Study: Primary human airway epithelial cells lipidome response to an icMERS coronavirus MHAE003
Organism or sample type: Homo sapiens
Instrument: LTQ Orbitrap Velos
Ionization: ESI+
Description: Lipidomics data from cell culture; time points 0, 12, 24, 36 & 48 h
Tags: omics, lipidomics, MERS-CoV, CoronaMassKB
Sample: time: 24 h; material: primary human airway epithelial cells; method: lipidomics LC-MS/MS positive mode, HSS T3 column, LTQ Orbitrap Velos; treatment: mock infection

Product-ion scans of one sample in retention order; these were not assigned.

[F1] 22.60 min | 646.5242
strong (>30%): 630.7803
medium (5-30%): 629.8438 557.6897 535.6449 534.6658
weak (<5%): 556.7431 533.6446

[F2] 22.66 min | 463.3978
strong (>30%): 463.4013 351.2745
medium (5-30%): 309.2765 197.1512
weak (<5%): 405.3340 391.3549 279.2296 140.1071 98.0966

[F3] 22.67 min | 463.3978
strong (>30%): 351.4110
medium (5-30%): 419.4529 352.0921
weak (<5%): 446.3895 407.4275 405.5001 310.1033

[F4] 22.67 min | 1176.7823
strong (>30%): 309.2792 227.2008 171.1382
medium (5-30%): 133.0860
weak (<5%): 155.0703 125.0597 111.0441 99.0440

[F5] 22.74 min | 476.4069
strong (>30%): 459.4600 458.4803 420.5049
medium (5-30%): 441.5331 433.5123 431.5292 422.7180 419.4406 416.7614 392.9453 221.2511 209.2577
weak (<5%): 442.7051 440.6580 421.4644 403.3633 401.6658 378.2304 346.4012 271.7674 169.0600 162.0670

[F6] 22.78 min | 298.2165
strong (>30%): 280.3203
medium (5-30%): 265.2588 261.3164 240.2872 139.0996 128.0020
weak (<5%): 271.2065 268.1812 252.2890 241.2689 238.2265 227.1388 214.1624 210.1743 198.2449 192.0547 135.1744 125.1680 97.0926

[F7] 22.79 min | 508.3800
strong (>30%): 491.4399 490.5211 421.3823 406.3428 396.3773 367.3985 104.1425
medium (5-30%): 489.5327 478.5699 476.5200 472.4687 463.4853 452.4363 450.5025 449.4286 448.5137 435.3259 395.4720 241.2228 240.1575 223.1176 184.1481

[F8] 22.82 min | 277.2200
strong (>30%): 175.1785 165.2087 135.1750
medium (5-30%): 260.2948 189.2312 175.9280 161.1628 149.1533
weak (<5%): 217.2600 192.2071 149.8488 81.1041

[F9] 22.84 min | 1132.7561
strong (>30%): 1116.0258 309.3242
medium (5-30%): 1115.3739
weak (<5%): 1072.0175 807.7211 613.5460 353.4143 309.9467

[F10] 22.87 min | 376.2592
strong (>30%): 358.3912
medium (5-30%): 359.3889 357.4303 344.4124 330.3724 329.3880 320.3460 319.2949 318.3826 302.3334 293.3132
weak (<5%): 334.4041 331.3734 303.2421 274.3140 253.2297 205.2043 201.2168

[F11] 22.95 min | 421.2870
strong (>30%): 403.4888 258.2760 220.2540 155.0817
medium (5-30%): 404.4073 376.3929 375.4354 365.3566 363.3350 299.2585 202.1847 99.0456
weak (<5%): 389.4506 361.3838 333.3892 308.3666 257.2796 249.3084 200.2518 164.1733 149.1383 123.1191

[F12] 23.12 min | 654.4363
strong (>30%): 636.6440 609.5645 553.4446 341.3350
medium (5-30%): 637.6895 635.7816 626.5518 619.4081 614.6930 608.6141 598.4469 596.5676 594.6568 593.6703 591.6089 573.7269 566.6194 542.6091 541.6772 513.5820 285.2499 196.2467

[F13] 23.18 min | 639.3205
strong (>30%): 611.5430
medium (5-30%): 621.5701 612.2446 583.4998 369.3869
weak (<5%): 433.3461

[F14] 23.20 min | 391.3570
strong (>30%): 373.4521 149.1481
medium (5-30%): 374.3798 355.4362 335.3345 333.4073 331.4120 279.2334 269.3013 233.2721 231.2914 191.2026 167.1902 165.0812 133.0845 125.1235 123.1651 119.1554 111.1350 95.1321
weak (<5%): 163.1914 135.1258

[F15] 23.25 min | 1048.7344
strong (>30%): 1031.9717
medium (5-30%): 1031.1063 441.4790 353.4051
weak (<5%): 1032.6639 988.0637 943.8680 723.6122 617.6102 573.5450 529.5140 485.4506 397.3100 335.3950

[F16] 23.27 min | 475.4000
strong (>30%): 419.3493 363.4254
medium (5-30%): 460.5440 457.5040 364.3871
weak (<5%): 466.4303 420.2541 401.4450

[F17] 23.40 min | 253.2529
strong (>30%): 236.2317 235.2860 196.2317 138.1729
medium (5-30%): 197.0837 183.1756 165.1624 153.1172 139.1497 137.1542 123.1330 111.1198
weak (<5%): 221.2717 207.2384 169.1857 125.1165

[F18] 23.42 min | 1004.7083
strong (>30%): 987.8916
medium (5-30%): 441.4371 353.4068
weak (<5%): 988.5966 943.8914 679.6030 485.5285 397.4020 335.4029

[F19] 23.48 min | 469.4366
strong (>30%): 451.4827
medium (5-30%): 452.5031 424.3933 411.4887 409.5006 397.7617 347.3521
weak (<5%): 441.3648 427.4957 423.5027 412.4912 410.7620 405.4636 399.4302 391.7566 385.4695 383.4655 355.3521 312.6800 233.2845 219.2712 169.1548

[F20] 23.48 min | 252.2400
strong (>30%): 153.1585 140.1464 138.1494
medium (5-30%): 234.2576 153.8458 113.1337
weak (<5%): 233.2637 210.2251 194.2456 192.2341 140.9446

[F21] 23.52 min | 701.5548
strong (>30%): 643.7813 641.7872
medium (5-30%): 693.0406 684.5927 683.6353 682.9818 674.9703 669.5461 665.7156 656.6818 642.7604 640.6570 638.6889 589.6506 588.6738 581.7822 560.9633 504.5794 469.1727
weak (<5%): 604.5773 603.8911 517.7227

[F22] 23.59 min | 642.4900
strong (>30%): 612.6574 489.5345
medium (5-30%): 627.6373 624.6774 586.5387 569.6348 557.5828 556.6183 555.6100 530.5404 526.6060 490.5380 488.5562
weak (<5%): 625.6531 613.3020 611.8392 582.6184 515.4779 487.5388 459.5385 377.3708 154.1878

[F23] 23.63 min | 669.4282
strong (>30%): 639.3209 583.2589 433.1548 369.1829 199.1693 171.1382
medium (5-30%): 613.2685 557.2045 527.1984 476.8124 387.1937 377.0920 376.2627 331.1310 313.1200 292.2032 200.1727 184.1698 181.0261 172.1414 123.1168 102.0914

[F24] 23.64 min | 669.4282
strong (>30%): 639.5314 613.4594
medium (5-30%): 653.6941 652.5735 651.6634 650.7241 621.5701 619.1934 618.5170 611.6741 610.6711 609.6870 595.7441 583.4474 571.7242 557.7054 518.7533 517.9326 476.7317 369.3746 172.1817 171.2067

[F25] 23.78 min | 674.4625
strong (>30%): 184.0734
medium (5-30%): 617.5665 570.0714 525.1734 413.0446 323.1797 309.2822 267.1263
weak (<5%): 459.9502 126.0283 126.0237 122.1136 108.0878

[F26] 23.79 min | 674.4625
strong (>30%): 657.6004 656.8812 601.4902 545.4769
medium (5-30%): 665.6299 655.9759 639.6124 616.6852 615.7228 602.3195 600.5884 583.5342 562.6260 561.5825 544.6199
weak (<5%): 658.4807 614.5880 613.6921 576.5329 527.4734 476.5656 184.1479

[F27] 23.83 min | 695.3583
strong (>30%): 687.1115 677.6373 676.7152 639.6400 621.5923
medium (5-30%): 643.5541 637.4462 636.5504 634.7465 631.8759 611.6920 610.5676 597.5989 593.4746 582.7833 565.5911 563.7043 552.9165 548.4471 489.4732 483.5361 277.2526

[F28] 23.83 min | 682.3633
strong (>30%): 637.3056 581.2431
medium (5-30%): 525.1812
weak (<5%): 393.0865

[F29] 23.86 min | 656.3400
strong (>30%): 611.4243 377.2632 376.2597
medium (5-30%): 544.4515 543.4462 527.3687 502.4183 485.2816 463.3677 435.4256 351.2860 346.0801 293.2044 292.2023 277.8050 273.3034
weak (<5%): 449.3952 287.8762 275.9746 152.8202 145.9096 105.8712

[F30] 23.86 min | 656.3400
strong (>30%): 639.5363
medium (5-30%): 638.6392 611.6355 610.6140 543.6175
weak (<5%): 544.6465 502.6012 390.4340

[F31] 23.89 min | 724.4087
strong (>30%): 706.8955 637.5686 612.5892
medium (5-30%): 715.3739 707.8947 694.4468 692.7799 691.7679 688.6792 681.5712 678.6821 677.8737 675.6959 665.8099 664.9087 639.4807 623.7355 615.6511 570.7665 550.0335 532.1389 441.4863

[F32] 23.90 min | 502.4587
strong (>30%): 391.2749 140.1557
medium (5-30%): 484.5602 364.6999 329.1914 277.3401
weak (<5%): 483.5859 459.4845 457.4272 441.4940

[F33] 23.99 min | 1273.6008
strong (>30%): 637.4628 581.3754
medium (5-30%): 638.1327 525.3427
weak (<5%): 469.2846

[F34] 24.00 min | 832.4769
strong (>30%): 814.8196 720.8224 515.2150 355.2305 196.2084
medium (5-30%): 815.7360 814.1802 802.6185 792.0530 783.1714 773.2249 758.8365 745.7202 739.0664 719.8665 703.9054 682.6635 659.6259 657.8922 647.9212 234.8388 195.0700

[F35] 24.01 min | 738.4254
strong (>30%): 721.7421 720.6187 639.5088 638.6343 637.5734
medium (5-30%): 719.8328 704.8574 681.1262 678.7922 659.5042 657.7609 652.6885 640.2523 626.6440 625.7047 623.7084 597.8021 596.5630 571.7299 553.6718 544.6865 487.4036

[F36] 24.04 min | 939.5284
strong (>30%): 921.9729 899.6943 886.7592 879.6544 851.7745 823.2283 661.6514 660.5458 659.4820 621.7378
medium (5-30%): 923.0892 903.7383 867.6974 828.5502 827.8484 827.0786 825.9742 799.2157 621.0328 593.6287 529.4200 302.3320

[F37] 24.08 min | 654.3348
strong (>30%): 637.3039 581.2420
medium (5-30%): 525.1894 469.0961 393.0890
weak (<5%): 643.1060 633.3759 598.2363 582.2426 526.1671 475.8953 266.9126 140.1459 108.9123

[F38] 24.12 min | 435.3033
strong (>30%): 272.3318
medium (5-30%): 418.4669 272.9925 216.2428 215.2666
weak (<5%): 379.3930 216.9662

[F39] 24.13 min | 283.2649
strong (>30%): 227.2648 213.2616 199.2202 185.1466
medium (5-30%): 248.2182 225.2876 171.1884 151.1103 143.0780 141.1691 135.1548 129.1100 125.1595
weak (<5%): 239.2511 228.1408 214.1190 200.0858 185.8587

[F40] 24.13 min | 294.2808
strong (>30%): 294.2797 266.2849
medium (5-30%): 98.0603
weak (<5%): 195.1858 182.1906 140.1437 109.1014 95.0858

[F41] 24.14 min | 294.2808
strong (>30%): 276.3189 180.2292
medium (5-30%): 277.3293 252.3094 180.8793 98.9510
weak (<5%): 198.2014 183.1458 139.1524 137.0822

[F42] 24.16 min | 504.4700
strong (>30%): 391.5311 390.6051 364.5319
medium (5-30%): 392.4616 363.5667 140.2306
weak (<5%): 389.6370 365.5269 252.3735 251.3855 141.2478

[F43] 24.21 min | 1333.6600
strong (>30%): 1317.2638 1315.3954 1234.9475 1222.0101 1164.7373 1116.5198 1019.7020 1011.4996 952.7510 948.1572 778.7213 578.8544 506.0433 387.9451
medium (5-30%): 1331.2551 1291.6709 1249.3193 927.2954 870.3007 754.1824 666.5322 498.0995

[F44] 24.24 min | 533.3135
strong (>30%): 420.3048 392.3241
medium (5-30%): 525.1641 517.4106 421.3077 419.3006 378.3058 377.3049 304.9697 265.1766 236.1904 109.1010
weak (<5%): 361.0527 236.9882 222.2097 106.0495

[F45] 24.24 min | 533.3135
strong (>30%): 515.5682 420.4306 392.4202
medium (5-30%): 475.4165 421.4886 419.4474 391.4453 378.4511
weak (<5%): 525.2474 517.7191 516.7328 491.4196 489.5257 487.8198 487.0252 477.4808 473.5583 459.6907 393.3993 266.3242

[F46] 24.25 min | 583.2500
strong (>30%): 583.2502 526.1848 394.0902 393.0869 338.0277 337.0244
medium (5-30%): 527.1873 525.1810 471.1243 470.1218 469.1171 395.0923 339.0291 240.0506 239.0473 148.1205 147.1171
weak (<5%): 296.1132 295.1094 189.1642

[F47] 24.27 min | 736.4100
strong (>30%): 637.4861
medium (5-30%): 719.6954 718.7793 595.7048 184.1859
weak (<5%): 717.8064 695.1724 678.6510 638.4944 624.7240 623.6866 621.5751 594.5724

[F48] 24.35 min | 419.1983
strong (>30%): 401.3969 363.3063
medium (5-30%): 345.3066
weak (<5%): 402.3751 364.1049 307.2462

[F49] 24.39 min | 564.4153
strong (>30%): 508.5101 480.5479
weak (<5%): 546.5778 509.1725 481.5866 462.4953 424.4520

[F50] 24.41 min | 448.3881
strong (>30%): 431.5144 337.0707
medium (5-30%): 432.3085 392.4125 295.2718 182.2100
weak (<5%): 405.4489 338.2476 332.6978 278.7509 265.2993 207.2590 192.2125 165.1948 163.9737 141.0308

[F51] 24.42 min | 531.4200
strong (>30%): 419.4342
medium (5-30%): 377.4493
weak (<5%): 516.5684 513.6146 459.5205 420.3042 265.2649

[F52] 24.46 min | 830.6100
strong (>30%): 311.2856 310.2825 309.2794
medium (5-30%): 134.0894 133.0861
weak (<5%): 177.1121 90.0633

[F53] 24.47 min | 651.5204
strong (>30%): 564.4163 184.0735
medium (5-30%): 508.3516 480.3581 185.0769
weak (<5%): 242.2836

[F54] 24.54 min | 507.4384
strong (>30%): 395.4495
medium (5-30%): 447.4625 396.1619 283.3274
weak (<5%): 489.5773 448.4880

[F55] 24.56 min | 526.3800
strong (>30%): 508.5175 507.5351
medium (5-30%): 186.1221 185.0933 184.0701
weak (<5%): 509.5124 506.5115 470.2599

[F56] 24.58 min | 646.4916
strong (>30%): 646.4897
medium (5-30%): 631.4669 599.4892 534.3654 422.3120
weak (<5%): 574.4443 541.4479 506.3611 501.4168 492.3663 487.3633 475.4001 429.3212 380.2413 363.2746 305.9807 268.1886 226.0146 184.0738 104.1073

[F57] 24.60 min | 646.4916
strong (>30%): 534.5338
medium (5-30%): 631.6331 599.6716 541.6114 492.5439 475.5497 422.4616
weak (<5%): 628.5231 574.5978 535.1819 533.7619 518.5745

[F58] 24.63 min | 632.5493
strong (>30%): 632.5474 520.4214 408.2960
medium (5-30%): 254.1729
weak (<5%): 478.4241 366.2981

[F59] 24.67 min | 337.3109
strong (>30%): 283.3472 184.2383 170.2030
medium (5-30%): 281.2602 269.3321 251.2776 241.2442 149.0001 136.9081 128.1731 125.8365 124.8761 121.0379

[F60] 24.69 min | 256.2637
strong (>30%): 251.3960 238.2930 223.2487 216.4267 195.4097 184.1446 113.3426

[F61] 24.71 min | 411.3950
strong (>30%): 381.7252 369.4294 364.4200 334.6916 299.3609 283.3456 270.8663 231.2608 217.1825 149.1490
medium (5-30%): 241.2557 197.2256

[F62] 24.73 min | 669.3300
strong (>30%): 669.3330 613.2703 557.2076 369.1832
medium (5-30%): 313.1206 283.1098
weak (<5%): 339.1726 245.0940 181.0263

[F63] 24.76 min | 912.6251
strong (>30%): 895.8245
medium (5-30%): 894.5579 531.6196 487.5789 475.4511 431.4954 359.4183
weak (<5%): 807.8353 801.0101 725.7850 671.5928 670.6153 669.7983 563.6183 538.3927 303.3476 215.2173
